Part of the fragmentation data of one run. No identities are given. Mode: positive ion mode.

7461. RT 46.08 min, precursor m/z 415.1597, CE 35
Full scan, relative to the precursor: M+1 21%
[167.0670,17]; [209.2195,12]; [293.1315,9]; [337.2565,13]; [349.0926,25]; [367.1616,11]; [379.1523,33]; [385.3000,35]; [396.6589,16]; [397.3036,100]

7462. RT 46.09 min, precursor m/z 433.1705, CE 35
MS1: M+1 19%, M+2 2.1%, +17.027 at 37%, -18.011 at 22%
[271.0602,32]; [272.0566,100]; [398.7894,4]; [416.3363,7]

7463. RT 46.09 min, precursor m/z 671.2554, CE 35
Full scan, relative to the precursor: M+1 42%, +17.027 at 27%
[285.2850,18]; [333.1484,31]; [387.3141,18]; [489.2592,17]; [495.1370,79]; [567.2509,50]; [570.3952,16]; [634.2607,17]; [652.8403,100]; [653.5608,51]

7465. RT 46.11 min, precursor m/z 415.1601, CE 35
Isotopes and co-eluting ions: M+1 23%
[139.1369,13]; [159.0528,14]; [177.2149,16]; [369.3116,17]; [371.2642,18]; [379.1173,26]; [385.0393,33]; [387.0707,17]; [397.1607,100]; [406.3630,12]

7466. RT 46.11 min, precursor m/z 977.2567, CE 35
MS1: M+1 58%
[601.3247,71]; [691.2905,62]; [776.5291,100]; [949.3566,86]

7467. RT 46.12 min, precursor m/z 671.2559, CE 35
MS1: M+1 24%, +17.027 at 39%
[345.0936,12]; [490.7968,14]; [491.3998,24]; [509.3285,34]; [567.3829,41]; [571.2480,13]; [605.2560,16]; [613.4205,13]; [652.3920,19]; [653.3807,100]

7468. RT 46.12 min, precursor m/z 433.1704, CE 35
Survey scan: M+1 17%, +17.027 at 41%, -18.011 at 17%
[271.0354,44]; [272.1187,100]

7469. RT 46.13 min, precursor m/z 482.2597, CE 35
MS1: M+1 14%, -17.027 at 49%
[252.0596,43]; [267.2908,48]; [305.0955,29]; [313.1560,100]; [334.7194,91]; [350.2903,39]; [404.3138,58]

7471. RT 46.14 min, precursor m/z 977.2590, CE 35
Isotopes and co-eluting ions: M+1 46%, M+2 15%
[507.2031,68]; [571.5285,50]; [932.7601,100]; [959.3629,37]

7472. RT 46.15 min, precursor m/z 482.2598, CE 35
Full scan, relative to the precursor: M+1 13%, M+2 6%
[175.0405,8]; [237.9614,15]; [311.0981,11]; [313.3066,8]; [381.1743,13]; [405.0014,36]; [419.4320,7]; [436.3498,12]; [446.2895,42]; [464.2531,100]

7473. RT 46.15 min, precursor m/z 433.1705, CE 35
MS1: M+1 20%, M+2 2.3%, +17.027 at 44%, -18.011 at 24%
[271.0658,51]; [272.0417,100]; [416.2063,6]

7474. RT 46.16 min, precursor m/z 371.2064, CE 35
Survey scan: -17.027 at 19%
[251.0872,98]; [307.2314,53]; [315.1398,60]; [324.8772,47]; [331.3956,67]; [339.1471,80]; [341.0145,33]; [352.9944,100]; [353.9724,44]; [357.2884,63]

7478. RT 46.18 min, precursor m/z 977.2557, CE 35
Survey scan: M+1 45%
[410.5434,56]; [676.9514,37]; [846.2086,100]

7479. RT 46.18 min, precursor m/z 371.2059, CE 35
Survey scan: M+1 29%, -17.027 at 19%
[176.7833,30]; [224.8462,69]; [262.8892,12]; [267.2093,11]; [309.2405,14]; [326.9622,29]; [342.9233,63]; [353.2339,100]; [356.0599,71]; [357.3611,21]

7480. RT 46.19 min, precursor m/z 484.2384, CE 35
[155.1007,11]; [162.9728,19]; [173.0177,52]; [320.2234,35]; [320.9361,86]; [333.9607,13]; [338.1692,16]; [339.0165,100]; [440.1480,12]; [466.2935,28]

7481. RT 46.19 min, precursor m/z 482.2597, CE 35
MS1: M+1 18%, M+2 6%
[329.9956,23]; [363.7751,18]; [378.1434,34]; [404.3126,17]; [427.0009,15]; [437.0113,22]; [454.2392,15]; [464.3754,100]; [468.1303,24]; [473.9342,54]

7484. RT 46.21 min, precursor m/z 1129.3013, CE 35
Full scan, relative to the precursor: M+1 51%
[928.4338,100]

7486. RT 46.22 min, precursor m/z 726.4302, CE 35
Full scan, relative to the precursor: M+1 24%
[235.0222,13]; [278.9174,15]; [301.1213,17]; [302.1022,14]; [322.9911,12]; [367.0123,12]; [411.0425,9]; [631.0676,11]; [672.6506,19]; [673.3135,100]

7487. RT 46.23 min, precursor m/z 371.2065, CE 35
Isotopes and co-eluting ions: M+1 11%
[133.0680,25]; [279.1766,55]; [327.2597,35]; [328.2240,35]; [331.1526,25]; [340.0886,24]; [352.2925,23]; [353.2458,64]; [354.1322,24]; [355.2014,100]

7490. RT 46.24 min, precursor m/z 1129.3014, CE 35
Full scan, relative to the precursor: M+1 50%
[565.0822,100]; [735.3860,78]

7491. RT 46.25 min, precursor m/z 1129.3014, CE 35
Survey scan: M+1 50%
[589.4696,40]; [616.1316,34]; [799.9371,100]; [802.2069,40]; [953.1698,89]; [954.6201,73]; [998.5331,42]; [1012.5570,45]; [1110.9377,84]; [1111.9767,41]

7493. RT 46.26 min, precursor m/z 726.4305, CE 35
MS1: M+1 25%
[235.1215,13]; [278.9713,12]; [301.1220,29]; [302.1296,17]; [322.9923,13]; [367.0292,14]; [411.0788,8]; [631.1284,15]; [672.7130,35]; [673.3332,100]

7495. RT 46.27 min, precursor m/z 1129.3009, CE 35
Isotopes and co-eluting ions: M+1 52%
[789.3424,100]

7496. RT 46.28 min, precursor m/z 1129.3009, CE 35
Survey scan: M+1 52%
[345.2944,9]; [565.0580,32]; [687.1062,13]; [952.9203,37]; [997.0262,12]; [1003.3691,10]; [1040.3062,16]; [1059.1001,29]; [1098.6184,30]; [1111.8667,100]

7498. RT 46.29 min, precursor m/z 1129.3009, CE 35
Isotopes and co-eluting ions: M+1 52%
[375.1106,68]; [438.3334,97]; [505.3362,45]; [599.0141,100]; [599.6608,31]; [627.6963,58]; [631.1228,62]; [686.1003,62]; [1036.7358,72]; [1112.3308,79]

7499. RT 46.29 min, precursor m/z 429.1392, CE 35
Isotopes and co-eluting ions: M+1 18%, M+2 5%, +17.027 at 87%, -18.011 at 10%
[161.0750,26]; [177.1617,40]; [189.9808,69]; [341.1664,33]; [366.3734,28]; [367.1020,26]; [387.1266,50]; [389.0030,100]; [393.1657,62]; [402.2965,46]

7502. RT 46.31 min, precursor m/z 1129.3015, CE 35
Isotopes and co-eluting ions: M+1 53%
[389.3121,20]; [601.2775,23]; [620.0150,39]; [904.9872,20]; [950.0325,20]; [953.7749,29]; [1025.0044,19]; [1039.3823,18]; [1080.1416,36]; [1111.6064,100]

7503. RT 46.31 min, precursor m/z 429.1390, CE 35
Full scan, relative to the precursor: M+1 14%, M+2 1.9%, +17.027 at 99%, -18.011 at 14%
[223.1610,45]; [230.9013,48]; [285.0813,92]; [308.9978,61]; [367.4002,100]; [369.3063,69]; [375.2425,53]; [387.3697,53]; [392.3604,76]; [393.2122,89]

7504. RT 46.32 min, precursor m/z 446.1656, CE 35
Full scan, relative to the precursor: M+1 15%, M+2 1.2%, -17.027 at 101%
[173.1228,18]; [181.1175,28]; [205.0760,70]; [223.0073,35]; [247.0740,37]; [289.1532,26]; [393.1138,86]; [411.1726,25]; [428.4321,39]; [429.0914,100]

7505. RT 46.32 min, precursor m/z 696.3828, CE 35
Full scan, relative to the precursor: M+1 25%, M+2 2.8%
[235.0991,13]; [249.0436,8]; [279.1210,10]; [293.0288,8]; [323.1245,8]; [600.9865,7]; [615.0673,8]; [642.2701,11]; [643.0981,100]; [678.2874,9]

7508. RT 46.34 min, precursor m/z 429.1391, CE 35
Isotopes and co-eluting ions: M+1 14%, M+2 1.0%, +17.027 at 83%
[183.0651,59]; [205.1655,48]; [223.2703,60]; [247.3095,81]; [267.0017,51]; [289.2333,69]; [354.9808,58]; [383.2368,71]; [410.3668,77]; [411.3757,100]

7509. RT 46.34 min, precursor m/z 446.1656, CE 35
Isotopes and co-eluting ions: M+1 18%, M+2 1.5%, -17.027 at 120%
[172.9692,16]; [181.0326,24]; [205.0201,56]; [222.9833,31]; [247.0886,46]; [289.1566,9]; [375.0649,12]; [392.9523,77]; [410.8606,38]; [428.7691,100]

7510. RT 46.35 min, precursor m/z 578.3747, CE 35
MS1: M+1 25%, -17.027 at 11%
[561.2051,100]

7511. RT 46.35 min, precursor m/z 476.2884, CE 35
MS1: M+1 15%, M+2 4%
[147.0163,4]; [235.0525,7]; [278.9048,4]; [322.8998,5]; [399.0054,4]; [440.4703,17]; [441.0721,100]

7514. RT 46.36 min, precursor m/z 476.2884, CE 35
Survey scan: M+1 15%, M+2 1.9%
[235.0424,7]; [279.0044,4]; [441.0099,100]

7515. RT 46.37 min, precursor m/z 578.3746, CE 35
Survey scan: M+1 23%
[561.2104,100]

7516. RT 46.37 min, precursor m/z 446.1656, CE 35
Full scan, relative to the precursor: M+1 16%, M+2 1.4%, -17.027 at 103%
[173.0953,11]; [181.0741,10]; [188.9346,6]; [205.0634,50]; [223.0923,21]; [247.0121,23]; [289.1935,16]; [393.1134,80]; [411.0920,22]; [428.7914,100]

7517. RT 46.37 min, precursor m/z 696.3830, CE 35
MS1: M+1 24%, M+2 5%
[235.0119,15]; [249.0130,9]; [279.0186,11]; [293.0182,8]; [323.0812,8]; [337.0898,7]; [367.1271,7]; [642.3900,14]; [643.1165,100]; [678.3037,9]

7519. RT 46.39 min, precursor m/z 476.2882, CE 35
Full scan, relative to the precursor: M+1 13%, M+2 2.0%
[235.0307,8]; [322.9109,5]; [440.3871,10]; [441.0459,100]

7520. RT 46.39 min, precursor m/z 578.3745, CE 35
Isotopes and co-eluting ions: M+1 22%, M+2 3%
[561.2187,100]

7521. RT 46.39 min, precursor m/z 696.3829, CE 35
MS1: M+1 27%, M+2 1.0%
[235.0211,17]; [248.9872,9]; [278.9781,12]; [293.0372,8]; [323.0197,7]; [367.0057,7]; [615.1005,7]; [642.4440,22]; [643.0758,100]; [678.2635,11]

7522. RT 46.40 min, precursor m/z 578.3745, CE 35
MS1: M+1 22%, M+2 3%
[561.1458,100]; [562.2757,13]

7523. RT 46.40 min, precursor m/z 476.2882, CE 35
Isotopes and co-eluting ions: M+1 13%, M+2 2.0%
[236.0774,7]; [441.5308,34]; [442.1779,100]

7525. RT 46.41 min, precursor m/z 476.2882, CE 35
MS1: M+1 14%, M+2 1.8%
[235.0003,5]; [323.9482,4]; [441.2766,33]; [442.1690,100]

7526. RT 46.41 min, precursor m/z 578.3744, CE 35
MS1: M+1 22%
[561.1786,100]; [562.2911,18]

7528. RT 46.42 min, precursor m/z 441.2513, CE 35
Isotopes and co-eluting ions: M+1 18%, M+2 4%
[145.0120,11]; [147.0313,77]; [189.0446,12]; [191.0362,34]; [222.9888,17]; [232.9440,9]; [235.0601,47]; [278.8310,22]; [397.1848,100]; [423.2804,25]

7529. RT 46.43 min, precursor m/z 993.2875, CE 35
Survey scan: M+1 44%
[584.8820,69]; [838.5745,100]; [933.4657,46]; [949.0337,33]; [975.9130,20]

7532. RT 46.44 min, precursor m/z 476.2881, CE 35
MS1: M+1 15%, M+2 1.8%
[236.1090,4]; [441.4305,22]; [442.1362,100]

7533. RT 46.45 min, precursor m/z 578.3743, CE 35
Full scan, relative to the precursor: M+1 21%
[561.1888,100]; [562.1981,9]

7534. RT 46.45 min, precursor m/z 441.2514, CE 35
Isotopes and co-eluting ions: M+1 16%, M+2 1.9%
[134.8330,7]; [145.0814,8]; [147.0188,45]; [188.9077,12]; [191.0161,65]; [223.1511,8]; [235.0308,54]; [279.1279,11]; [397.1892,100]; [423.1988,16]

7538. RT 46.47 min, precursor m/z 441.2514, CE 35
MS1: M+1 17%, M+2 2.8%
[146.9500,76]; [178.9290,12]; [188.9898,17]; [191.0294,77]; [235.0807,61]; [278.9821,27]; [323.0803,12]; [355.2363,14]; [397.2822,100]; [423.1862,28]

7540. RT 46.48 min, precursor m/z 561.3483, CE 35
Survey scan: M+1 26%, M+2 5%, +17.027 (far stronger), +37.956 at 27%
[177.0862,82]; [221.0750,73]; [234.7932,37]; [265.1180,82]; [309.0878,79]; [353.1676,53]; [397.2296,42]; [473.1452,64]; [517.2602,100]; [543.1864,43]

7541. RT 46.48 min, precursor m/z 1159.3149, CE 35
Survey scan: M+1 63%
[639.4417,100]; [849.5940,28]; [889.6184,18]; [939.1901,26]; [983.4363,18]; [996.3534,34]; [997.1979,53]; [1116.5427,32]; [1127.4753,36]

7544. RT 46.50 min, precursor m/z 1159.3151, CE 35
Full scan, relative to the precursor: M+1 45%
[1127.2263,97]; [1141.6047,100]

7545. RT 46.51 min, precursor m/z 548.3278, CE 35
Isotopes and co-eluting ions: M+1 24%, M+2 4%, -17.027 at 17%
[190.9413,9]; [235.0663,15]; [279.1291,11]; [323.1185,15]; [367.0966,10]; [410.9366,7]; [429.1566,4]; [485.0547,16]; [531.1110,100]

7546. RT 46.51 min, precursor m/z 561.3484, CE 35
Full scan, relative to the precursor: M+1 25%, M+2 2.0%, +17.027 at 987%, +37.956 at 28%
[177.0318,45]; [221.1468,46]; [353.1544,30]; [385.1161,31]; [397.0050,35]; [399.3962,34]; [503.5456,24]; [517.3514,63]; [526.4267,38]; [543.1953,100]

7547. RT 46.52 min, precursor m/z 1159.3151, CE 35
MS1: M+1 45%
[786.4158,76]; [875.9742,59]; [998.4187,77]; [1080.3959,100]; [1141.4429,87]

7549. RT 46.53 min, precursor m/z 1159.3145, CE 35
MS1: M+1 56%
[997.3646,100]; [1093.6310,49]

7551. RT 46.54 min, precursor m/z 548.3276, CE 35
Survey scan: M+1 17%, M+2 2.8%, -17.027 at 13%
[190.9365,10]; [234.9232,16]; [279.0088,14]; [323.0275,17]; [367.0598,10]; [411.0966,6]; [429.1788,6]; [484.9694,15]; [531.1021,100]

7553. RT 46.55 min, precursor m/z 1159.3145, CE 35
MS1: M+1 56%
[631.3005,81]; [647.5479,74]; [866.4236,39]; [966.7021,86]; [974.4816,42]; [979.5210,36]; [998.4965,45]; [1028.0708,58]; [1128.4739,88]; [1141.0662,100]

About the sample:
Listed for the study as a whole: Petroselinum crispum, blank sample
MS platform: LTQ-FT (Thermo Fisher Scientific)
Run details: cultivar: Paramount; organism: Petroselinum crispum; treatment: greenhouse grown, 34S labeled
Title: LC-MS analysis of parsley
